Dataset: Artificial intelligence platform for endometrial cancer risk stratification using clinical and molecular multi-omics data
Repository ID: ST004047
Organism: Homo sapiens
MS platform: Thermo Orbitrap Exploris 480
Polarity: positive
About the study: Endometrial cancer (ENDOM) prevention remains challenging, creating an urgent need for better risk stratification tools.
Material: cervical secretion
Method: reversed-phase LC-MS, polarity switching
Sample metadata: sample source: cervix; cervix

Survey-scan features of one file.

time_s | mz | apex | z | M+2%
546 | 563.551 | 5.7e7 | 1 | 9
546 | 721.506 | 2.9e7 | 1 | 15
546 | 226.217 | 1.1e7 | 1 | -
546 | 685.435 | 1.0e7 | 1 | 15
546 | 198.185 | 8.9e6 | - | -
546 | 944.726 | 5.4e6 | 1 | 15
547 | 118.123 | 1.4e8 | - | -
547 | 663.453 | 1.1e8 | 1 | 11
547 | 86.097 | 2.5e7 | - | -
547 | 212.201 | 9.6e6 | 1 | -
547 | 76.076 | 8.7e6 | - | -
547 | 791.559 | 8.1e6 | 2 | -
547 | 184.170 | 6.9e6 | - | -
547 | 551.328 | 6.3e6 | 1 | -
547 | 495.265 | 4.7e6 | 1 | -
547 | 764.574 | 1.4e7 | 1 | -
547 | 608.394 | 7.3e6 | 1 | -
548 | 750.558 | 8.1e6 | 1 | 17
549 | 769.546 | 1.2e7 | 2 | -
549 | 780.569 | 6.4e6 | 1 | -
549 | 747.533 | 1.7e7 | 2 | -
550 | 725.521 | 1.8e7 | 2 | -
551 | 766.574 | 2.4e7 | 1 | -
551 | 703.507 | 1.8e7 | 2 | -
551 | 119.126 | 9.4e6 | - | -
553 | 681.494 | 1.7e7 | 2 | -
553 | 102.128 | 3.0e8 | - | -
553 | 784.584 | 6.9e7 | - | -
553 | 834.600 | 1.4e7 | - | -
553 | 786.591 | 8.8e6 | - | -
553 | 90.091 | 8.1e6 | - | -
554 | 118.123 | 1.5e8 | - | -
554 | 659.481 | 1.4e7 | 2 | -
554 | 76.076 | 8.6e6 | - | -
555 | 86.097 | 2.5e7 | - | -
555 | 102.091 | 1.9e7 | - | -
555 | 637.468 | 1.3e7 | 2 | -
556 | 785.588 | 3.2e7 | - | -
556 | 270.279 | 8.6e6 | 1 | -
556 | 835.604 | 7.2e6 | - | -
557 | 615.455 | 1.2e7 | 2 | -
557 | 466.329 | 8.0e6 | 1 | -
558 | 593.442 | 9.3e6 | 2 | -
559 | 86.097 | 2.5e7 | - | -
559 | 538.444 | 2.2e7 | 1 | 7
559 | 132.138 | 1.5e8 | - | -
559 | 72.081 | 9.2e6 | - | -
559 | 76.076 | 8.5e6 | 1 | -
559 | 90.091 | 8.4e6 | - | -
559 | 571.429 | 6.8e6 | 2 | -
560 | 119.126 | 9.2e6 | - | -
561 | 104.107 | 1.1e7 | - | -
561 | 549.416 | 4.9e6 | 2 | -
562 | 270.280 | 2.7e7 | 1 | -
563 | 298.311 | 5.5e7 | 1 | 3
563 | 75.055 | 8.0e6 | - | -
563 | 184.073 | 5.2e6 | 1 | -
563 | 703.575 | 1.9e7 | 1 | 11
563 | 790.559 | 1.8e7 | 1 | 8
563 | 90.091 | 8.3e6 | - | -
563 | 365.339 | 8.1e6 | 1 | -
565 | 102.128 | 3.0e8 | - | -
565 | 88.112 | 6.7e7 | - | -
565 | 86.097 | 2.9e7 | - | -
565 | 816.575 | 5.7e6 | 1 | 17
565 | 948.719 | 5.1e6 | 1 | -
566 | 118.123 | 1.7e8 | - | -
566 | 132.138 | 1.6e8 | - | -
566 | 616.177 | 2.1e7 | 1 | -
566 | 344.262 | 1.5e7 | 1 | 4
566 | 76.076 | 9.5e6 | - | -
567 | 72.081 | 1.0e7 | - | -
567 | 904.692 | 5.1e6 | 1 | -
567 | 90.091 | 8.5e6 | - | -
568 | 284.295 | 5.2e8 | 1 | 2
568 | 149.023 | 2.3e7 | 1 | -
568 | 391.284 | 1.6e7 | 1 | -
568 | 325.321 | 7.7e6 | 1 | -
568 | 413.266 | 5.3e6 | 1 | -
569 | 310.311 | 5.1e7 | 1 | 2
569 | 788.544 | 8.5e6 | 1 | -
569 | 860.667 | 5.5e6 | 1 | -
570 | 74.060 | 5.1e7 | - | -
570 | 814.559 | 4.7e6 | 1 | -
571 | 104.107 | 1.2e7 | - | -
571 | 76.076 | 9.9e6 | - | -
571 | 90.091 | 8.4e6 | - | -
571 | 816.640 | 5.6e6 | 1 | -
571 | 336.326 | 7.1e6 | 1 | -
572 | 794.606 | 2.6e7 | 1 | 13
573 | 132.138 | 1.5e8 | - | -
573 | 772.619 | 5.4e6 | 1 | 13
573 | 298.311 | 6.2e6 | - | -
574 | 768.590 | 3.0e7 | 1 | 15
574 | 401.341 | 1.2e7 | 1 | -
574 | 102.128 | 3.4e8 | - | -
574 | 312.326 | 1.6e7 | 1 | -
574 | 728.588 | 6.3e6 | 1 | -
575 | 118.123 | 1.8e8 | - | -
575 | 132.138 | 1.7e8 | - | -
575 | 88.112 | 7.3e7 | - | -
575 | 74.060 | 5.3e7 | 1 | -
575 | 86.097 | 3.3e7 | - | -
575 | 76.076 | 1.1e7 | - | -
575 | 90.091 | 9.3e6 | - | -
575 | 117.110 | 6.2e6 | - | -
576 | 336.312 | 1.8e8 | 1 | 2
577 | 684.562 | 5.5e6 | 1 | -
578 | 772.585 | 4.8e6 | 1 | 9
578 | 836.616 | 8.8e6 | 1 | 19
578 | 640.536 | 5.2e6 | 1 | -
579 | 768.552 | 6.5e6 | 1 | 15
580 | 132.138 | 1.5e8 | - | -
580 | 76.076 | 8.7e6 | - | -
580 | 742.574 | 5.4e6 | 1 | -
581 | 103.131 | 2.0e7 | - | -
582 | 74.060 | 5.6e7 | - | -
582 | 90.092 | 7.9e6 | - | -
582 | 772.548 | 7.9e6 | 1 | -
582 | 118.123 | 1.6e8 | - | -
583 | 86.097 | 2.7e7 | - | -
584 | 810.600 | 1.2e8 | 1 | 16
584 | 326.342 | 7.2e7 | 1 | 3
584 | 429.315 | 5.1e6 | 1 | -
585 | 102.128 | 3.5e8 | 1 | -
585 | 116.107 | 8.7e7 | - | -
585 | 88.112 | 7.2e7 | - | -
585 | 298.311 | 3.4e7 | 1 | -
585 | 76.076 | 9.2e6 | - | -
586 | 312.326 | 4.9e7 | 1 | -
588 | 88.112 | 6.3e7 | - | -
588 | 74.060 | 4.8e7 | - | -
588 | 86.097 | 3.2e7 | - | -
588 | 72.081 | 1.1e7 | - | -
588 | 90.091 | 1.0e7 | - | -
588 | 100.112 | 9.3e6 | - | -
588 | 132.138 | 1.9e8 | - | -
588 | 118.123 | 1.9e8 | 1 | -
589 | 338.342 | 2.8e8 | 1 | 3
589 | 321.315 | 1.7e7 | 1 | -
589 | 675.676 | 1.0e7 | 1 | 12
589 | 76.076 | 9.8e6 | - | -
590 | 366.323 | 5.2e6 | 1 | -
591 | 536.428 | 1.1e7 | 1 | -
592 | 86.097 | 2.7e7 | - | -
592 | 770.605 | 5.8e6 | 1 | 10
592 | 429.315 | 5.0e6 | 1 | -
592 | 102.128 | 3.2e8 | - | -
592 | 74.060 | 5.1e7 | - | -
592 | 72.081 | 1.0e7 | - | -
592 | 393.370 | 1.0e7 | 1 | -
594 | 744.590 | 6.2e6 | 1 | 14
595 | 132.138 | 1.8e8 | - | -
595 | 372.293 | 1.6e7 | 1 | 4
595 | 100.112 | 9.4e6 | - | -
595 | 84.510 | 6.1e6 | - | -
596 | 760.585 | 1.8e8 | 1 | 14
596 | 340.357 | 2.4e7 | 1 | 3
598 | 118.123 | 1.7e8 | - | -
598 | 86.097 | 3.3e7 | - | -
599 | 132.138 | 1.8e8 | - | -
599 | 103.131 | 2.3e7 | - | -
599 | 104.107 | 1.0e7 | - | -
599 | 90.091 | 1.0e7 | - | -
600 | 427.378 | 3.7e7 | 1 | 5
600 | 734.569 | 1.1e7 | 1 | 12
600 | 72.081 | 1.1e7 | - | -
600 | 76.076 | 9.4e6 | - | -
600 | 449.360 | 9.1e6 | 1 | -
601 | 442.354 | 5.3e6 | - | -
602 | 86.097 | 3.1e7 | - | -
602 | 72.081 | 1.0e7 | - | -
602 | 117.110 | 5.9e6 | - | -
603 | 786.600 | 8.0e7 | 1 | 14
604 | 88.112 | 6.1e7 | - | -
604 | 429.372 | 8.2e6 | 1 | -
604 | 830.569 | 5.1e6 | 1 | -
604 | 407.386 | 6.6e7 | 1 | 3
605 | 752.558 | 6.2e6 | 1 | 18
606 | 74.060 | 4.3e7 | - | -
608 | 90.091 | 8.6e6 | - | -
608 | 86.097 | 3.2e7 | - | -
608 | 119.126 | 1.2e7 | - | -
608 | 76.076 | 9.0e6 | - | -
610 | 103.131 | 2.0e7 | - | -
610 | 812.616 | 3.0e7 | 1 | 14
610 | 627.535 | 1.4e7 | 1 | 12
613 | 74.060 | 4.6e7 | - | -
613 | 86.097 | 3.2e7 | - | -
613 | 72.081 | 9.9e6 | - | -
613 | 76.076 | 8.9e6 | - | -
613 | 429.373 | 8.7e6 | 1 | 6
614 | 806.569 | 1.9e7 | 1 | -
614 | 104.107 | 1.0e7 | - | -
615 | 72.081 | 1.0e7 | - | -
616 | 76.076 | 9.5e6 | - | -
617 | 118.122 | 1.7e8 | - | -
618 | 74.060 | 4.7e7 | - | -
618 | 780.554 | 1.6e7 | 1 | -
621 | 764.522 | 7.9e6 | 1 | 19
622 | 730.538 | 5.5e6 | 1 | 17
622 | 118.122 | 1.9e8 | - | -
622 | 74.060 | 5.1e7 | - | -
622 | 756.553 | 1.4e7 | 1 | -
623 | 88.112 | 7.2e7 | - | -
623 | 782.569 | 5.5e7 | 1 | -
623 | 103.131 | 2.4e7 | - | -
623 | 72.081 | 1.1e7 | - | -
623 | 832.585 | 8.0e6 | 1 | -
625 | 806.569 | 8.6e7 | 1 | -
625 | 74.060 | 5.0e7 | - | -
625 | 72.081 | 1.1e7 | - | -
625 | 76.076 | 1.0e7 | - | -
627 | 117.110 | 5.6e6 | 1 | -
628 | 86.097 | 3.5e7 | - | -
628 | 118.122 | 2.0e8 | - | -
628 | 90.091 | 1.1e7 | - | -
629 | 72.081 | 1.2e7 | - | -
631 | 701.559 | 8.6e6 | 1 | 13
632 | 88.112 | 7.4e7 | 1 | -
632 | 86.097 | 3.4e7 | - | -
632 | 740.522 | 5.4e6 | 1 | 12
632 | 379.354 | 1.6e7 | 1 | -
632 | 104.107 | 1.2e7 | - | -
633 | 748.527 | 2.1e7 | 1 | 12
633 | 102.091 | 1.4e7 | - | -
635 | 118.122 | 2.1e8 | - | -
635 | 808.585 | 4.3e7 | 1 | 15
635 | 72.081 | 1.4e7 | - | -
635 | 86.097 | 5.0e7 | - | -
636 | 88.112 | 1.3e8 | - | -
637 | 132.135 | 5.3e6 | - | -
637 | 116.143 | 4.8e6 | - | -
638 | 90.092 | 1.7e7 | - | -
639 | 782.569 | 1.3e8 | 1 | 14
639 | 118.122 | 3.2e8 | - | -
639 | 88.112 | 1.4e8 | - | -
639 | 86.097 | 5.6e7 | 1 | -
640 | 72.081 | 1.9e7 | - | -
641 | 142.159 | 1.4e7 | 1 | -
641 | 102.128 | 6.0e8 | 1 | -
641 | 132.138 | 3.4e8 | - | -
641 | 88.112 | 1.5e8 | 1 | -
641 | 86.097 | 6.5e7 | 1 | -
641 | 146.154 | 4.7e7 | - | -
641 | 158.154 | 4.5e7 | - | -
641 | 76.076 | 1.9e7 | 1 | -
642 | 100.112 | 1.6e7 | 1 | -
642 | 75.055 | 5.9e6 | - | -
643 | 118.122 | 3.7e8 | 1 | -
643 | 133.142 | 2.8e7 | - | -
643 | 72.081 | 2.2e7 | 1 | -
643 | 90.092 | 1.8e7 | 1 | -
643 | 263.270 | 1.4e7 | 1 | -
645 | 249.254 | 2.9e7 | 1 | -
645 | 76.076 | 1.7e7 | - | -
645 | 235.238 | 2.7e7 | 1 | -
645 | 104.107 | 2.0e7 | - | -
648 | 758.570 | 5.0e6 | 1 | -
648 | 282.280 | 1.5e7 | 1 | -
649 | 164.921 | 4.8e6 | - | -
652 | 280.264 | 8.4e6 | 1 | -
652 | 296.259 | 6.6e6 | 1 | -
652 | 140.105 | 6.2e6 | 1 | -
655 | 75.055 | 7.0e6 | 1 | -
658 | 104.992 | 7.3e6 | 1 | -
658 | 98.975 | 1.1e7 | - | -
660 | 140.002 | 3.1e7 | 1 | 1
660 | 180.978 | 9.2e6 | 1 | -
660 | 104.992 | 7.6e6 | - | -
660 | 75.055 | 6.6e6 | - | -
660 | 262.982 | 1.5e7 | 1 | -
660 | 158.012 | 1.4e7 | 1 | -
660 | 344.985 | 7.2e6 | 1 | 2
661 | 98.975 | 1.4e7 | - | -
662 | 338.968 | 5.5e6 | 1 | 3
665 | 118.123 | 2.5e7 | - | -
666 | 79.018 | 4.7e6 | - | -
669 | 79.018 | 6.1e6 | - | -
676 | 98.975 | 1.4e7 | - | -
680 | 79.018 | 6.9e6 | - | -
687 | 98.975 | 1.5e7 | - | -
696 | 79.018 | 6.1e6 | - | -
